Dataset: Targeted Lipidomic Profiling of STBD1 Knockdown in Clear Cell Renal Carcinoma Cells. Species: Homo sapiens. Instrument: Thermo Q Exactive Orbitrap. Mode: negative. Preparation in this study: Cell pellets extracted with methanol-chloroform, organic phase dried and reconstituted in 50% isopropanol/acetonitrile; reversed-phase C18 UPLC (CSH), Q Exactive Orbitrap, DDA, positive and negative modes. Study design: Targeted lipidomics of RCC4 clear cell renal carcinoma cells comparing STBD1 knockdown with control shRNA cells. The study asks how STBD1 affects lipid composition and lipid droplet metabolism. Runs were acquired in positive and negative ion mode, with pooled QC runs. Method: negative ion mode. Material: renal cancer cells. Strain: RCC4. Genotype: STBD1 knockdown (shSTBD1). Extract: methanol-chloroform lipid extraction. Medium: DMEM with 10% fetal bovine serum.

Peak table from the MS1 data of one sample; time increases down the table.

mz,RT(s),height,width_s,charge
369.8424,2,5.2e4,12,-
242.8873,2,9.4e4,5,-
739.6353,2,2.8e4,6,-
200.7999,2,2.3e4,7,-
342.8440,2,7.8e4,8,-
341.8250,2,3.7e4,9,-
228.9444,2,3.0e4,12,-
222.9129,3,4.1e4,8,-
317.8018,3,4.0e4,12,-
368.8431,3,3.3e4,7,-
359.8691,3,3.0e4,11,-
332.8502,3,2.8e4,10,-
370.8390,4,1.2e5,8,-
253.8372,4,4.2e4,7,-
231.8709,4,3.5e4,17,-
455.7866,4,3.5e4,7,-
311.8521,4,3.4e4,6,-
278.8532,4,3.4e4,9,-
241.8988,6,1.3e5,10,-
406.8467,6,2.5e4,15,-
601.7165,6,1.8e4,8,-
271.1914,7,2.9e4,8,-
324.7957,7,2.7e4,11,-
306.7726,7,2.1e4,11,-
524.7757,7,2.1e4,10,-
226.9095,7,1.7e4,26,-
216.8766,9,8.3e4,12,-
233.8079,9,3.9e4,13,-
222.7645,9,3.3e4,14,-
231.8103,9,2.6e4,8,-
205.9185,9,2.4e4,14,-
241.1445,9,2.0e4,33,-
241.8390,9,2.0e4,12,-
211.0972,9,1.7e4,10,-
330.8270,10,2.0e4,8,-
328.7903,10,1.7e4,6,-
488.8283,10,1.6e4,19,-
557.8119,10,1.4e4,6,-
316.8747,10,1.3e4,8,-
204.7910,12,2.7e4,10,-
542.8224,12,1.7e4,10,-
214.8199,12,1.7e4,6,-
464.8040,12,1.4e4,6,-
219.9341,12,1.3e4,8,-
206.7887,14,3.1e4,13,-
411.8813,14,3.0e4,10,-
456.8618,14,2.5e4,10,-
208.7860,14,1.8e4,6,-
393.8941,14,1.7e4,6,-
591.7623,14,1.6e4,8,-
214.7829,14,1.5e4,8,-
462.8792,14,1.5e4,8,-
242.9433,14,1.4e4,10,-
524.8490,14,1.4e4,10,-
219.8451,15,7.1e4,10,-
221.8422,15,4.7e4,10,-
265.8509,15,2.5e4,11,-
257.8191,15,1.7e4,14,-
267.8480,15,1.5e4,10,-
342.8548,15,1.4e4,10,-
209.8335,17,7.1e4,6,-
251.7866,17,4.3e4,8,-
249.7891,17,2.9e4,8,-
211.1336,17,2.1e4,18,-
396.8916,17,1.7e4,11,-
255.8221,17,1.3e4,14,-
235.8271,19,4.7e4,13,-
219.8914,19,3.6e4,6,-
355.9240,19,3.3e4,18,-
221.8885,19,2.5e4,13,-
270.2156,19,1.3e4,13,-
329.8461,20,1.3e5,29,1
343.8981,20,9.8e4,21,-
353.9269,20,9.6e4,11,-
339.8747,20,4.5e4,16,-
327.8509,20,2.0e4,8,-
229.9008,20,1.8e4,22,-
345.8950,22,5.8e4,26,-
274.8959,22,4.7e4,22,-
578.8581,22,2.7e4,21,-
294.1794,22,1.7e4,16,-
219.8324,23,1.2e5,24,-
206.8240,23,3.0e4,27,-
465.9092,23,2.6e4,18,-
217.8442,23,2.4e4,22,-
299.2594,23,2.1e4,35,-
262.7755,23,2.0e4,8,-
328.7792,23,1.8e4,18,-
228.8535,25,1.2e5,24,-
284.7817,25,8.2e4,19,-
229.8614,25,7.3e4,21,-
469.9012,25,6.8e4,14,-
477.9326,25,5.4e4,22,1
387.8852,25,3.1e4,17,-
463.8805,25,3.1e4,21,-
316.7790,25,2.6e4,19,-
264.7724,25,2.6e4,19,-
228.7956,25,2.3e4,8,-
213.0767,25,2.0e4,8,-
278.8750,25,1.5e4,13,-
402.8815,26,9.2e4,19,1
216.8458,26,8.6e4,22,-
302.7827,26,6.4e4,19,-
293.8699,26,6.3e4,22,-
313.8366,26,5.0e4,22,-
218.8248,26,4.8e4,25,-
284.7895,26,4.7e4,19,-
288.9039,26,4.5e4,19,-
240.9112,26,4.3e4,13,-
267.7867,26,3.7e4,17,-
356.8316,26,3.4e4,21,-
363.7670,26,3.2e4,19,-
295.8670,26,2.9e4,19,-
200.8440,26,2.8e4,21,-
448.8185,26,2.7e4,22,-
285.7806,26,2.4e4,18,-
254.7798,26,2.2e4,11,-
361.8054,26,2.1e4,16,-
325.7239,28,1.5e5,22,1
453.8524,28,1.1e5,22,1
301.7754,28,1.1e5,17,-
518.8013,28,8.1e4,17,-
359.8262,28,7.4e4,17,-
591.9103,28,5.5e4,19,-
691.8345,28,5.4e4,19,-
386.8865,28,5.3e4,19,-
489.7705,28,4.6e4,21,-
248.9629,28,3.9e4,19,-
229.8538,28,3.6e4,22,-
365.7640,28,3.4e4,22,-
399.7016,28,3.3e4,14,-
315.7715,28,3.1e4,19,-
240.8900,28,2.6e4,21,-
213.9183,28,2.6e4,24,-
417.8610,28,2.5e4,18,-
324.8939,28,2.3e4,21,-
485.8115,28,2.3e4,11,-
367.7615,28,2.2e4,19,-
275.8961,28,2.0e4,8,-
568.8306,30,1.5e5,19,-
342.8312,30,6.2e4,21,-
363.9557,30,4.4e4,26,-
566.8353,30,3.6e4,14,-
442.8814,30,3.4e4,19,-
281.7871,30,3.2e4,19,-
220.8328,30,2.8e4,21,-
258.8949,30,2.8e4,17,-
244.9043,30,2.6e4,21,-
440.8656,30,2.1e4,13,-
261.8510,30,2.0e4,22,-
383.8916,30,1.9e4,19,-
218.8493,30,1.7e4,16,-
297.7820,31,1.5e5,19,1
243.9135,31,1.1e5,24,-
298.7899,31,1.0e5,19,-
441.8286,31,8.4e4,22,1
301.9558,31,5.2e4,19,-
487.7729,31,3.9e4,19,-
221.8298,31,3.7e4,26,-
559.9134,31,2.3e4,14,-
247.1186,31,2.3e4,29,-
330.9965,31,2.1e4,19,-
334.7453,31,2.0e4,11,-
208.0313,31,1.8e4,19,-
517.8009,33,1.6e5,17,-
303.8986,33,1.4e5,22,1
260.8990,33,1.2e5,22,-
244.8486,33,7.3e4,19,-
243.9061,33,6.5e4,22,-
277.8747,33,5.9e4,24,-
692.8348,33,5.3e4,14,1
393.7948,33,4.9e4,21,-
399.8863,33,4.7e4,21,-
455.8497,33,4.4e4,22,-
201.8548,33,3.8e4,21,-
213.8513,33,3.7e4,22,-
577.8579,33,3.6e4,21,-
244.9138,33,3.6e4,22,-
256.8740,33,3.2e4,22,-
343.8315,33,3.0e4,17,-
403.8238,33,2.9e4,21,-
322.7665,33,2.6e4,19,-
200.8296,33,1.5e4,24,-
569.8270,35,1.3e5,19,1
467.9042,35,1.3e5,22,1
385.8861,35,1.2e5,19,-
565.8344,35,8.6e4,17,-
203.8571,35,4.8e4,21,-
271.9087,35,4.8e4,22,-
522.9045,35,3.6e4,16,-
519.8008,35,3.5e4,18,-
365.7995,35,3.4e4,24,-
349.8049,35,3.2e4,19,-
515.8065,35,3.1e4,19,-
470.9008,35,3.0e4,19,-
302.7751,35,2.5e4,16,-
323.7291,35,2.1e4,22,-
360.8253,35,2.0e4,13,-
213.8189,36,3.7e4,24,-
200.8462,36,3.5e4,14,-
203.8628,36,3.2e4,16,-
215.8167,36,3.1e4,24,-
420.8818,36,3.0e4,18,-
310.8420,36,2.9e4,19,-
480.8576,36,2.7e4,18,-
226.9628,36,1.9e4,24,-
375.8286,38,2.9e4,19,-
202.8629,39,7.4e4,21,-
338.9458,39,7.0e4,21,-
400.9387,39,6.7e4,13,1
426.8134,39,5.9e4,19,-
248.9676,39,4.9e4,8,-
592.9105,39,3.2e4,17,-
215.0923,39,2.7e4,26,-
516.8070,39,1.8e4,16,-
298.8934,41,1.0e5,25,-
279.8721,41,3.6e4,24,-
241.7930,43,9.1e4,5,-
249.9703,44,4.8e4,11,-
201.0764,44,2.8e4,30,-
216.9337,46,6.5e4,11,-
255.2329,46,6.3e4,14,-
233.1029,46,5.0e4,14,-
257.1394,47,4.8e4,9,-
308.1161,47,3.8e4,6,-
611.3118,49,1.4e5,4,1
304.0028,49,1.2e5,4,-
214.0329,49,1.2e5,4,-
285.0312,49,9.7e4,4,-
498.2899,49,6.1e4,4,-
259.1300,49,5.2e4,6,-
244.9681,50,1.6e5,8,-
306.0769,50,1.5e5,13,-
267.9919,50,1.4e5,6,-
604.8718,50,1.3e5,5,-
307.1124,50,5.6e4,6,-
245.9663,50,5.4e4,6,-
376.9482,50,2.5e4,6,-
286.9634,52,1.4e5,5,-
620.8462,52,9.4e4,6,-
484.8711,52,9.4e4,13,-
552.8587,52,8.2e4,13,-
225.9573,52,5.7e4,8,-
259.1124,52,4.1e4,8,-
243.1794,52,4.0e4,10,-
772.7971,52,3.4e4,10,-
393.2289,52,1.8e4,8,-
704.8093,53,4.5e4,14,-
720.7815,53,3.9e4,7,-
532.2336,57,1.1e5,10,1
242.9368,57,8.6e4,8,-
321.1279,57,7.0e4,7,-
280.9085,57,6.2e4,10,-
584.8062,57,5.2e4,10,-
329.2336,57,5.2e4,10,-
432.8576,57,5.1e4,10,-
652.7941,57,5.1e4,8,-
285.2074,57,4.9e4,11,-
364.8699,57,4.8e4,6,-
516.8192,57,4.2e4,6,-
281.1508,57,4.1e4,6,-
788.7696,57,3.5e4,8,-
327.2179,57,3.2e4,14,-
490.8157,57,3.0e4,6,-
271.0281,57,2.9e4,8,-
600.7815,57,2.8e4,6,-
207.1387,57,2.7e4,8,-
355.2496,57,2.6e4,11,-
872.7309,57,2.6e4,7,-
342.1016,57,2.6e4,5,-
325.2022,57,2.4e4,10,-
269.1760,57,2.4e4,16,-
315.1818,57,2.2e4,7,-
710.7520,57,1.9e4,8,-
309.2073,57,1.9e4,14,-
359.2082,57,1.4e4,8,-
640.4008,58,1.2e5,5,-
410.2217,58,9.7e4,6,-
834.3917,58,8.6e4,6,-
311.2020,58,8.3e4,10,-
473.2828,58,8.3e4,8,1
570.1206,58,7.6e4,6,1
416.8837,58,7.6e4,13,-
348.8960,58,7.5e4,11,-
512.1148,58,7.4e4,6,-
500.8450,58,7.1e4,10,-
310.9243,58,6.7e4,14,-
241.1444,58,6.6e4,10,-
253.1446,58,6.5e4,6,-
229.1443,58,6.4e4,11,-
349.1095,58,6.0e4,6,-
511.1274,58,5.4e4,9,-
209.1544,58,5.2e4,8,-
377.2336,58,5.1e4,6,-
395.2441,58,4.9e4,8,-
270.2076,58,4.9e4,8,-
903.3753,58,4.8e4,6,-
960.3011,58,4.8e4,8,1
351.2178,58,4.2e4,6,-
353.2338,58,4.2e4,8,-
529.1173,58,3.8e4,9,-
251.9891,58,3.8e4,14,-
313.0722,58,3.7e4,6,-
355.1584,58,3.6e4,13,-
311.2231,58,3.4e4,56,-
892.3140,58,3.1e4,6,-
269.1316,58,3.1e4,8,-
428.2086,58,3.0e4,6,-
387.9643,58,2.8e4,13,-
297.0474,58,2.8e4,6,-
221.0818,58,2.7e4,6,-
463.0872,58,2.7e4,8,-
530.8618,58,2.7e4,14,-
474.8418,58,2.7e4,8,-
558.8031,58,2.7e4,8,-
267.1605,58,2.6e4,13,-
271.1917,58,2.6e4,21,-
378.9122,58,2.4e4,13,3
626.7908,58,2.4e4,6,-
410.8647,58,2.3e4,13,-
614.8250,58,2.3e4,8,-
269.1396,58,2.3e4,13,-
299.1866,58,2.2e4,8,-
338.8673,58,2.2e4,6,-
361.2390,58,2.1e4,8,-
539.1197,58,2.1e4,9,-
297.1711,58,2.0e4,6,-
254.9056,58,2.0e4,8,-
514.8876,58,2.0e4,19,-
340.8668,58,1.9e4,11,-
387.2392,58,1.7e4,53,-
313.2023,58,1.6e4,8,-
462.8749,58,1.5e4,16,-
403.9384,58,1.5e4,10,-
209.1180,58,1.5e4,16,-
271.1555,58,1.4e4,19,-
333.1356,60,1.3e5,8,-
496.1197,60,1.2e5,9,1
297.1531,60,6.7e4,8,-
313.2388,60,6.6e4,17,1
227.1286,60,5.1e4,14,-
223.1337,60,5.1e4,8,-
548.0912,60,5.0e4,9,-
412.8654,60,5.0e4,9,-
322.8934,60,4.2e4,8,-
394.8912,60,3.4e4,11,-
314.8676,60,3.2e4,13,-
255.1602,60,3.0e4,9,-
448.3072,60,2.9e4,11,-
315.2544,60,2.6e4,29,-
216.9338,60,2.4e4,19,-
333.2073,60,2.1e4,8,-
233.1546,60,2.0e4,16,-
319.9768,60,2.0e4,13,-
446.8994,60,1.9e4,19,-
324.8928,60,1.9e4,27,-
207.1021,60,1.7e4,16,-
299.2231,60,1.6e4,19,-
476.8394,60,1.6e4,14,-
241.0918,60,1.5e4,11,-
502.8442,60,1.5e4,8,-
220.1465,61,1.5e5,6,-
361.1634,61,1.3e5,6,-
626.1067,61,9.2e4,8,1
243.1601,61,6.8e4,11,-
223.0282,61,5.2e4,14,-
259.9271,61,4.0e4,13,-
373.1913,61,4.0e4,6,-
242.9434,61,3.9e4,9,-
642.0811,61,3.8e4,8,-
447.1129,61,3.8e4,8,-
240.8129,61,3.7e4,14,-
409.0962,61,3.5e4,8,-
211.1336,61,3.3e4,14,-
405.2652,61,3.0e4,8,-
267.1967,61,2.5e4,18,-
321.9826,61,2.5e4,13,-
225.1494,61,2.1e4,21,-
480.8529,61,2.1e4,11,-
281.1762,61,1.9e4,11,-
255.1967,61,1.9e4,14,-
227.1651,61,1.6e4,16,-
294.9504,63,8.3e4,13,-
328.9040,63,3.7e4,9,-
439.3544,63,3.7e4,6,-
421.2261,63,2.6e4,9,-
236.8202,63,2.3e4,11,-
201.1493,63,2.0e4,27,-
256.8740,63,1.9e4,30,-
243.1965,63,1.8e4,69,-
338.9459,65,1.3e5,13,1
212.9105,65,8.0e4,13,-
550.2228,65,7.2e4,6,-
223.8407,65,6.6e4,17,-
239.8147,65,5.2e4,14,-
298.8936,65,3.6e4,25,-
490.1657,65,3.6e4,6,-
220.8461,65,2.7e4,14,-
224.8390,65,2.3e4,6,-
239.0670,65,2.2e4,6,-
